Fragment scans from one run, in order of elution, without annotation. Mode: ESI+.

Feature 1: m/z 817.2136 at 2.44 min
masses = np.array([449.1064,431.0982,413.0867,383.0745,353.0670,329.0666,299.0552,287.0561,207.0655,175.0395,147.0446,119.0493])
heights = np.array([6,5,4,6,17,36,17,4,100,33,7,6])

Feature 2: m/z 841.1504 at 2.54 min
masses = np.array([836.9881,813.1468,795.1504,471.0602,411.0384,405.0529,399.0388,393.0290,387.0397,381.0302,380.9066,369.0308,357.0193,351.0183,338.9865,245.9688,80.0429])
heights = np.array([5,5,7,7,17,6,10,24,100,7,4,56,4,5,6,5,5])

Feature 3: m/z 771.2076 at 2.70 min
masses = np.array([433.1151,415.1018,397.0924,379.0824,371.1240,367.0822,337.0712,321.0966,313.0708,283.0598,177.0549,145.0286])
heights = np.array([8,8,6,6,4,8,16,7,33,18,100,23])

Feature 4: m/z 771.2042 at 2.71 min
masses = np.array([433.1136,415.1024,379.0805,367.0838,337.0698,321.0957,313.0705,283.0610,212.0919,182.0812,177.0549,145.0287])
heights = np.array([8,6,7,7,15,7,33,19,5,6,100,24])

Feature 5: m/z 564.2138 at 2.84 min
masses = np.array([308.0906,257.1290,233.0592,229.1337,223.0973,179.0486,167.0343,162.0222,149.0236,145.0498,144.0113,85.0286,76.0218])
heights = np.array([41,41,11,11,15,49,12,35,100,4,8,10,22])

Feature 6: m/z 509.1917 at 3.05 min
masses = np.array([463.1855,349.1541,331.1431,237.0278,219.0178,98.9755])
heights = np.array([100,55,27,14,14,9])

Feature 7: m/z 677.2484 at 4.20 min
masses = np.array([677.2471,635.2363,634.2283,631.2307,616.2136,580.7318,576.2188,530.1813,518.2145,515.1548,502.1845,497.1488,470.1592,297.3515,250.9955,224.0027])
heights = np.array([100,34,29,5,15,4,4,14,5,7,56,5,25,4,4,4])

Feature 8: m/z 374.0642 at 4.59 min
masses = np.array([329.0052,252.9979,251.0011,176.9894,174.9924,98.9843])
heights = np.array([7,9,8,12,21,100])

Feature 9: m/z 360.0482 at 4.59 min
masses = np.array([329.0042,252.9976,251.0001,176.9892,174.9924,98.9843])
heights = np.array([8,14,6,11,23,100])

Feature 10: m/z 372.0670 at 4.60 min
masses = np.array([327.0099,251.0001,174.9925,98.9843])
heights = np.array([8,18,39,100])

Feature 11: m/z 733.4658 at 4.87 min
masses = np.array([733.4679,639.9848,589.4415,418.2845,397.2364,379.2254,301.1776,277.1800,247.1306,184.0737,177.0553,137.0607,121.1012,101.0289,80.9722])
heights = np.array([100,6,9,6,5,6,30,24,11,12,5,6,5,5,5])

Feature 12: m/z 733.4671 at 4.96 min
masses = np.array([733.4675,703.4449,621.4752,604.5422,600.8318,589.4476,397.2350,367.2261,313.7346,313.1770,301.1778,277.1797,247.1309,203.1024,191.1050,184.0738,174.9581,137.0598,111.0439,84.9211])
heights = np.array([100,4,6,4,3,15,5,3,3,3,4,18,16,3,3,15,3,20,4,3])

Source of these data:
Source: Cucumis melo (melon)
Mass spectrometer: Q Exactive
Time: 5 days
Material: leaves
Treatment: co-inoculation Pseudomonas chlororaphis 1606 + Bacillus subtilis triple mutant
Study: bacterized leaves
Tags: Leaves changes after bacterization
Accession: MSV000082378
